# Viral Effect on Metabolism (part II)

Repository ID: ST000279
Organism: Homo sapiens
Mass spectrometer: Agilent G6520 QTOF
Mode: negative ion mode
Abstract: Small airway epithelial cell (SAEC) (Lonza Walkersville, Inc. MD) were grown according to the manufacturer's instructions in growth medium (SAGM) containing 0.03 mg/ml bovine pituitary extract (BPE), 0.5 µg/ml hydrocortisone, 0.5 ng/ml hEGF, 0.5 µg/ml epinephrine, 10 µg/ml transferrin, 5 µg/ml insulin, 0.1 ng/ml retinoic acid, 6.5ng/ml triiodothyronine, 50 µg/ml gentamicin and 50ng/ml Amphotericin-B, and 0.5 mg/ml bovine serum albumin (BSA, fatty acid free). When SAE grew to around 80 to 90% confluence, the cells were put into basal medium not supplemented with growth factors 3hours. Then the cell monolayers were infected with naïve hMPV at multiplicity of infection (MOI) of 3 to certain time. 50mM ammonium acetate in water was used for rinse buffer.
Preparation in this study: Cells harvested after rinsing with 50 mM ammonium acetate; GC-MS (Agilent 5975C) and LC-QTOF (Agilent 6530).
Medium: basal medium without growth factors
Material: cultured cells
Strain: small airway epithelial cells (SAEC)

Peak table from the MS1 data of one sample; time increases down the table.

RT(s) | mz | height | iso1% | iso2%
104 | 377.190 | 1.3e3 | - | -
104 | 404.230 | 1.3e3 | - | -
104 | 765.420 | 1.2e3 | - | -
104 | 539.310 | 1.2e3 | - | -
104 | 316.059 | 1.2e3 | - | -
104 | 775.432 | 1.1e3 | 60 | 72
104 | 505.272 | 1.1e3 | - | -
104 | 409.198 | 1.1e3 | - | -
104 | 737.439 | 9.8e2 | - | -
104 | 622.338 | 9.7e2 | - | -
104 | 572.302 | 8.8e2 | - | -
104 | 801.446 | 8.7e2 | - | -
104 | 699.421 | 8.7e2 | - | -
104 | 653.362 | 8.1e2 | - | -
104 | 286.047 | 7.9e2 | - | -
105 | 625.386 | 1.8e3 | - | -
105 | 474.267 | 1.8e3 | - | -
105 | 215.036 | 1.6e3 | - | -
105 | 462.270 | 1.5e3 | - | -
105 | 431.174 | 1.4e3 | - | -
105 | 495.277 | 1.3e3 | - | -
105 | 647.357 | 1.3e3 | - | -
105 | 490.289 | 1.3e3 | - | -
105 | 618.348 | 1.1e3 | - | -
105 | 809.446 | 1.1e3 | - | -
105 | 645.346 | 1.1e3 | - | -
105 | 627.362 | 1.0e3 | - | -
105 | 306.150 | 9.9e2 | - | -
105 | 287.102 | 9.7e2 | - | -
105 | 646.335 | 8.9e2 | - | -
105 | 561.301 | 8.5e2 | - | -
105 | 839.407 | 7.9e2 | - | -
105 | 523.268 | 7.9e2 | - | -
106 | 262.074 | 1.8e3 | - | -
106 | 460.290 | 1.8e3 | - | -
106 | 361.191 | 1.7e3 | - | -
106 | 637.347 | 1.6e3 | - | -
106 | 257.047 | 1.6e3 | - | -
106 | 476.308 | 1.5e3 | - | -
106 | 689.362 | 1.5e3 | - | -
106 | 445.255 | 1.3e3 | - | -
106 | 500.263 | 1.3e3 | - | -
106 | 486.253 | 1.3e3 | - | -
106 | 556.318 | 1.2e3 | - | -
106 | 662.362 | 1.2e3 | - | -
106 | 347.088 | 1.1e3 | - | -
106 | 271.015 | 1.1e3 | - | -
106 | 455.121 | 1.1e3 | - | -
106 | 527.276 | 1.1e3 | - | -
106 | 392.237 | 1.0e3 | - | -
106 | 545.296 | 1.0e3 | - | -
106 | 372.121 | 1.0e3 | - | -
106 | 498.267 | 1.0e3 | - | -
106 | 429.259 | 9.1e2 | - | -
106 | 312.986 | 9.0e2 | - | -
106 | 116.998 | 8.6e2 | - | -
106 | 575.311 | 8.5e2 | - | -
106 | 375.193 | 7.8e2 | - | -
107 | 304.168 | 1.8e3 | - | -
107 | 446.267 | 1.8e3 | - | -
107 | 617.353 | 1.7e3 | - | -
107 | 503.279 | 1.7e3 | - | -
107 | 691.354 | 1.5e3 | - | -
107 | 516.284 | 1.5e3 | - | -
107 | 593.335 | 1.4e3 | - | -
107 | 531.288 | 1.3e3 | - | -
107 | 194.940 | 1.3e3 | - | -
107 | 457.285 | 1.2e3 | - | -
107 | 196.998 | 1.2e3 | - | -
107 | 491.279 | 1.2e3 | - | -
107 | 563.346 | 1.0e3 | - | -
107 | 415.164 | 9.9e2 | - | -
107 | 369.104 | 9.8e2 | - | -
107 | 639.344 | 9.7e2 | - | -
107 | 666.340 | 9.4e2 | - | -
107 | 195.032 | 9.1e2 | - | -
107 | 655.376 | 8.0e2 | - | -
108 | 404.234 | 1.9e3 | - | -
108 | 529.289 | 1.8e3 | - | -
108 | 664.345 | 1.7e3 | - | -
108 | 488.274 | 1.7e3 | - | -
108 | 330.985 | 1.6e3 | - | -
108 | 543.302 | 1.4e3 | - | -
108 | 176.982 | 1.4e3 | - | -
108 | 261.127 | 1.3e3 | - | -
108 | 542.305 | 1.2e3 | - | -
108 | 341.031 | 1.1e3 | - | -
108 | 563.351 | 1.1e3 | - | -
108 | 537.327 | 1.1e3 | - | -
108 | 600.374 | 1.1e3 | - | -
108 | 316.064 | 1.0e3 | - | -
108 | 688.387 | 9.9e2 | - | -
108 | 584.330 | 9.4e2 | - | -
108 | 544.300 | 9.1e2 | - | -
108 | 469.266 | 8.7e2 | - | -
108 | 383.120 | 8.5e2 | - | -
108 | 450.113 | 8.0e2 | - | -
109 | 517.288 | 1.9e3 | 46 | -
109 | 192.070 | 1.8e3 | - | -
109 | 327.017 | 1.7e3 | - | -
109 | 276.050 | 1.5e3 | - | -
109 | 350.110 | 1.4e3 | - | -
109 | 173.958 | 1.4e3 | - | -
109 | 441.103 | 1.4e3 | - | -
109 | 690.360 | 1.3e3 | - | -
109 | 540.315 | 1.2e3 | - | -
109 | 650.414 | 1.1e3 | - | -
109 | 277.054 | 1.0e3 | - | -
109 | 406.246 | 1.0e3 | - | -
109 | 390.131 | 9.3e2 | - | -
109 | 318.261 | 8.5e2 | - | -
109 | 557.326 | 8.1e2 | - | -
110 | 255.025 | 1.7e3 | - | -
110 | 583.345 | 1.7e3 | - | -
110 | 501.277 | 1.3e3 | - | -
110 | 649.343 | 1.0e3 | - | -
110 | 155.947 | 1.0e3 | - | -
110 | 780.030 | 9.2e2 | - | -
111 | 304.172 | 1.8e3 | - | -
111 | 494.291 | 1.3e3 | - | -
111 | 194.982 | 1.1e3 | - | -
111 | 480.970 | 9.7e2 | - | -
111 | 203.053 | 8.5e2 | - | -
112 | 337.229 | 1.0e3 | - | -
112 | 423.275 | 9.5e2 | - | -
113 | 61.989 | 1.8e3 | - | -
113 | 353.096 | 1.5e3 | - | -
113 | 457.292 | 1.0e3 | - | -
113 | 430.253 | 8.3e2 | - | -
114 | 665.336 | 2.0e3 | - | -
114 | 450.306 | 1.3e3 | - | -
114 | 530.308 | 1.1e3 | - | -
114 | 566.307 | 8.9e2 | - | -
115 | 287.057 | 1.9e3 | - | -
115 | 391.252 | 1.8e3 | - | -
115 | 503.285 | 1.6e3 | - | -
115 | 393.100 | 1.3e3 | - | -
115 | 624.407 | 1.3e3 | - | -
115 | 505.274 | 9.2e2 | - | -
115 | 456.262 | 8.7e2 | - | -
116 | 417.277 | 2.0e3 | - | -
116 | 565.320 | 1.2e3 | - | -
116 | 603.346 | 1.2e3 | 48 | -
116 | 392.244 | 1.1e3 | - | -
116 | 531.299 | 8.7e2 | - | -
116 | 1062.018 | 8.6e2 | - | -
117 | 502.345 | 1.3e3 | - | -
117 | 477.326 | 1.2e3 | - | -
117 | 415.275 | 1.1e3 | - | -
117 | 628.557 | 1.0e3 | - | -
117 | 451.307 | 9.8e2 | - | -
118 | 402.311 | 1.8e3 | 42 | -
118 | 571.495 | 1.6e3 | 38 | 42
118 | 585.334 | 1.3e3 | 40 | -
118 | 357.110 | 1.3e3 | - | -
118 | 474.281 | 1.2e3 | - | -
118 | 272.062 | 1.0e3 | - | -
118 | 367.216 | 9.2e2 | - | -
118 | 364.244 | 9.1e2 | - | -
119 | 347.212 | 1.9e3 | - | -
119 | 535.519 | 1.9e3 | 38 | -
119 | 428.338 | 1.4e3 | - | -
119 | 223.028 | 1.1e3 | - | -
119 | 362.289 | 9.2e2 | - | -
119 | 626.542 | 9.1e2 | - | -
119 | 280.982 | 9.0e2 | - | -
120 | 627.556 | 1.8e3 | - | -
120 | 230.990 | 1.4e3 | - | -
120 | 623.572 | 1.2e3 | 54 | -
120 | 348.323 | 1.2e3 | - | -
120 | 601.525 | 1.2e3 | 40 | -
120 | 223.134 | 1.2e3 | - | -
120 | 626.548 | 8.9e2 | - | -
120 | 225.075 | 8.0e2 | - | -
120 | 915.594 | 7.9e2 | 56 | -
121 | 591.582 | 1.9e3 | 50 | -
121 | 352.320 | 1.0e3 | - | -
123 | 350.307 | 1.6e3 | 30 | -
123 | 368.323 | 1.5e3 | - | -
123 | 165.037 | 1.1e3 | - | -
123 | 223.026 | 8.4e2 | - | -
124 | 427.128 | 1.8e3 | 33 | -
124 | 352.854 | 1.0e3 | - | -
125 | 310.310 | 9.0e2 | - | -
125 | 353.092 | 8.6e2 | - | -
125 | 390.812 | 8.4e2 | - | -
125 | 243.092 | 7.9e2 | - | -
126 | 414.259 | 7.9e2 | - | -
129 | 357.116 | 1.5e3 | - | -
129 | 354.853 | 1.1e3 | - | -
130 | 386.818 | 1.1e3 | - | -
130 | 352.857 | 1.0e3 | - | -
130 | 194.937 | 9.8e2 | - | -
131 | 388.814 | 1.2e3 | - | -
133 | 130.990 | 9.7e2 | - | -
133 | 243.097 | 9.2e2 | - | -
133 | 419.239 | 8.7e2 | - | -
134 | 287.061 | 1.6e3 | - | -
134 | 365.109 | 1.3e3 | - | -
134 | 210.914 | 1.2e3 | - | -
134 | 143.029 | 8.9e2 | - | -
134 | 145.033 | 8.8e2 | - | -
135 | 263.046 | 1.8e3 | - | -
135 | 183.008 | 1.8e3 | - | -
135 | 191.054 | 1.5e3 | - | -
135 | 248.058 | 1.4e3 | - | -
135 | 113.023 | 1.2e3 | - | -
135 | 139.048 | 1.1e3 | - | -
135 | 263.102 | 1.0e3 | - | -
135 | 391.084 | 9.9e2 | - | -
136 | 275.106 | 2.0e3 | - | -
136 | 202.054 | 1.7e3 | - | -
136 | 98.952 | 1.7e3 | - | -
136 | 291.100 | 1.7e3 | - | -
136 | 261.070 | 1.5e3 | - | -
136 | 271.019 | 1.4e3 | - | -
136 | 267.032 | 1.2e3 | - | -
136 | 347.013 | 1.2e3 | - | -
136 | 192.903 | 1.2e3 | - | -
136 | 427.115 | 1.0e3 | - | -
136 | 336.898 | 9.3e2 | - | -
136 | 220.067 | 9.0e2 | - | -
136 | 275.001 | 8.0e2 | - | -
137 | 165.027 | 1.3e3 | - | -
137 | 341.103 | 1.1e3 | - | -
137 | 178.985 | 1.0e3 | - | -
137 | 279.231 | 9.8e2 | - | -
137 | 270.882 | 9.8e2 | - | -
137 | 114.928 | 9.7e2 | - | -
137 | 173.078 | 9.4e2 | - | -
137 | 94.982 | 8.8e2 | - | -
137 | 327.004 | 8.6e2 | - | -
137 | 110.993 | 8.1e2 | - | -
138 | 254.904 | 1.6e3 | - | -
138 | 258.921 | 1.4e3 | - | -
138 | 262.071 | 1.3e3 | - | -
138 | 280.990 | 9.2e2 | - | -
138 | 397.133 | 8.5e2 | - | -
139 | 351.093 | 1.9e3 | - | -
139 | 134.973 | 1.2e3 | - | -
139 | 210.915 | 1.2e3 | - | -
139 | 262.075 | 1.2e3 | - | -
139 | 235.000 | 1.1e3 | - | -
139 | 213.184 | 9.3e2 | - | -
139 | 855.978 | 8.1e2 | - | -
140 | 367.352 | 1.4e3 | - | -
140 | 325.038 | 1.2e3 | - | -
140 | 265.022 | 1.2e3 | - | -
140 | 345.014 | 1.1e3 | - | -
140 | 310.899 | 8.4e2 | - | -
141 | 269.043 | 1.8e3 | - | -
141 | 116.073 | 1.6e3 | - | -
141 | 132.996 | 1.3e3 | - | -
141 | 297.225 | 1.1e3 | - | -
141 | 271.079 | 9.5e2 | - | -
141 | 267.233 | 9.0e2 | - | -
141 | 292.984 | 8.5e2 | - | -
141 | 827.985 | 8.3e2 | - | -
141 | 1036.043 | 8.2e2 | - | -
141 | 135.047 | 8.1e2 | - | -
142 | 292.890 | 1.6e3 | - | -
142 | 112.986 | 1.5e3 | - | -
142 | 176.928 | 1.5e3 | - | -
142 | 727.992 | 1.4e3 | - | -
142 | 866.008 | 1.4e3 | - | -
142 | 165.022 | 1.2e3 | - | -
142 | 783.002 | 1.2e3 | - | -
142 | 1008.032 | 1.2e3 | - | -
142 | 962.999 | 1.0e3 | - | -
142 | 1010.026 | 9.7e2 | - | -
142 | 807.990 | 9.6e2 | - | -
142 | 293.175 | 8.7e2 | - | -
142 | 430.986 | 8.6e2 | - | -
142 | 1022.060 | 8.4e2 | - | -
142 | 251.017 | 8.1e2 | - | -
142 | 334.141 | 8.0e2 | - | -
143 | 339.199 | 2.0e3 | - | -
143 | 605.997 | 1.3e3 | - | -
143 | 1031.979 | 1.2e3 | 88 | -
143 | 840.007 | 1.1e3 | - | -
143 | 248.054 | 1.0e3 | - | -
143 | 228.204 | 9.9e2 | - | -
143 | 129.055 | 9.4e2 | - | -
143 | 143.034 | 8.6e2 | - | -
143 | 311.294 | 8.5e2 | - | -
143 | 265.068 | 8.0e2 | - | -
144 | 196.995 | 1.5e3 | - | -
144 | 237.090 | 1.2e3 | - | -
144 | 691.973 | 1.1e3 | - | -
144 | 693.971 | 1.1e3 | - | -
144 | 994.031 | 1.1e3 | - | -
144 | 242.217 | 1.0e3 | - | -
144 | 138.021 | 9.5e2 | - | -
144 | 581.957 | 8.7e2 | - | -
145 | 129.092 | 1.9e3 | - | -
145 | 271.028 | 1.7e3 | - | -
145 | 373.109 | 1.7e3 | - | -
145 | 297.151 | 1.6e3 | - | -
145 | 413.101 | 1.3e3 | - | -
145 | 279.234 | 1.2e3 | - | -
145 | 293.180 | 1.0e3 | - | -
145 | 114.931 | 9.2e2 | - | -
145 | 282.253 | 8.9e2 | - | -
146 | 313.044 | 2.0e3 | - | -
146 | 307.080 | 1.5e3 | - | -
146 | 113.025 | 1.2e3 | - | -
146 | 243.089 | 1.2e3 | - | -
147 | 212.076 | 1.5e3 | - | -
148 | 830.945 | 8.2e2 | - | -
149 | 680.954 | 1.2e3 | - | -
149 | 730.952 | 1.2e3 | - | -
149 | 447.270 | 1.0e3 | - | -
150 | 530.964 | 1.7e3 | - | -
150 | 581.367 | 9.4e2 | - | -
150 | 412.106 | 8.4e2 | - | -
151 | 630.960 | 1.4e3 | - | -
151 | 210.922 | 1.1e3 | - | -
152 | 261.060 | 1.2e3 | - | -
153 | 580.962 | 1.4e3 | - | -
153 | 429.121 | 1.1e3 | - | -
153 | 307.013 | 8.8e2 | - | -
153 | 275.101 | 8.6e2 | - | -
154 | 388.816 | 1.0e3 | - | -
154 | 780.027 | 9.9e2 | - | -
154 | 294.979 | 8.0e2 | - | -
155 | 208.934 | 1.0e3 | - | -
155 | 289.070 | 9.3e2 | - | -
156 | 132.936 | 1.4e3 | - | -
156 | 158.123 | 8.7e2 | - | -
156 | 289.065 | 8.3e2 | - | -
157 | 313.041 | 1.6e3 | - | -
157 | 263.045 | 1.5e3 | - | -
158 | 480.968 | 1.8e3 | - | -
158 | 435.155 | 9.2e2 | - | -
159 | 121.031 | 2.0e3 | - | -
161 | 183.006 | 1.2e3 | - | -
161 | 165.022 | 1.0e3 | - | -
161 | 271.024 | 9.1e2 | - | -
162 | 174.955 | 1.2e3 | - | -
163 | 205.055 | 1.0e3 | - | -
163 | 223.020 | 7.9e2 | - | -
164 | 194.936 | 1.3e3 | - | -
164 | 265.030 | 9.1e2 | - | -
165 | 263.042 | 1.7e3 | - | -
165 | 287.054 | 1.6e3 | - | -
165 | 248.051 | 1.6e3 | - | -
165 | 215.037 | 9.4e2 | - | -
165 | 210.918 | 8.5e2 | - | -
166 | 412.112 | 8.6e2 | - | -
166 | 156.947 | 8.3e2 | - | -
166 | 352.856 | 8.2e2 | - | -
166 | 132.996 | 8.1e2 | - | -
167 | 435.148 | 8.8e2 | - | -
167 | 305.027 | 8.7e2 | - | -
168 | 413.105 | 1.2e3 | - | -
168 | 183.009 | 1.2e3 | - | -
168 | 287.097 | 9.9e2 | - | -
169 | 386.817 | 8.2e2 | - | -
169 | 234.051 | 7.9e2 | - | -
170 | 244.985 | 9.7e2 | - | -
171 | 289.069 | 9.9e2 | - | -
173 | 347.009 | 1.0e3 | - | -
174 | 131.030 | 9.1e2 | - | -
174 | 315.253 | 8.1e2 | - | -
175 | 344.980 | 1.8e3 | - | -
176 | 165.023 | 9.6e2 | - | -
176 | 341.108 | 9.2e2 | - | -
176 | 234.048 | 8.9e2 | - | -
176 | 117.001 | 8.2e2 | - | -
177 | 210.069 | 1.3e3 | - | -
177 | 208.937 | 8.1e2 | - | -
179 | 335.222 | 1.3e3 | - | -
179 | 483.299 | 1.1e3 | - | -
179 | 269.043 | 1.1e3 | - | -
179 | 194.905 | 1.1e3 | - | -
180 | 439.274 | 1.8e3 | - | -
180 | 653.303 | 1.3e3 | - | -
180 | 185.155 | 8.2e2 | - | -
181 | 321.208 | 1.5e3 | 23 | -
182 | 425.258 | 1.7e3 | - | -
182 | 138.019 | 8.9e2 | - | -
183 | 422.228 | 1.5e3 | - | -
183 | 249.975 | 8.4e2 | - | -
184 | 411.241 | 1.3e3 | - | -
184 | 210.072 | 1.2e3 | - | -
185 | 192.069 | 1.1e3 | - | -
185 | 132.997 | 7.8e2 | - | -
186 | 367.215 | 1.7e3 | - | -
186 | 248.048 | 1.7e3 | - | -
186 | 262.074 | 1.1e3 | - | -
186 | 244.985 | 1.0e3 | - | -
187 | 464.269 | 1.4e3 | - | -
187 | 433.292 | 1.0e3 | - | -
187 | 194.057 | 1.0e3 | - | -
187 | 341.104 | 8.4e2 | - | -
188 | 325.024 | 1.3e3 | - | -
188 | 186.974 | 1.2e3 | - | -
188 | 210.921 | 9.5e2 | - | -
188 | 327.016 | 8.9e2 | - | -
189 | 464.264 | 1.7e3 | - | -
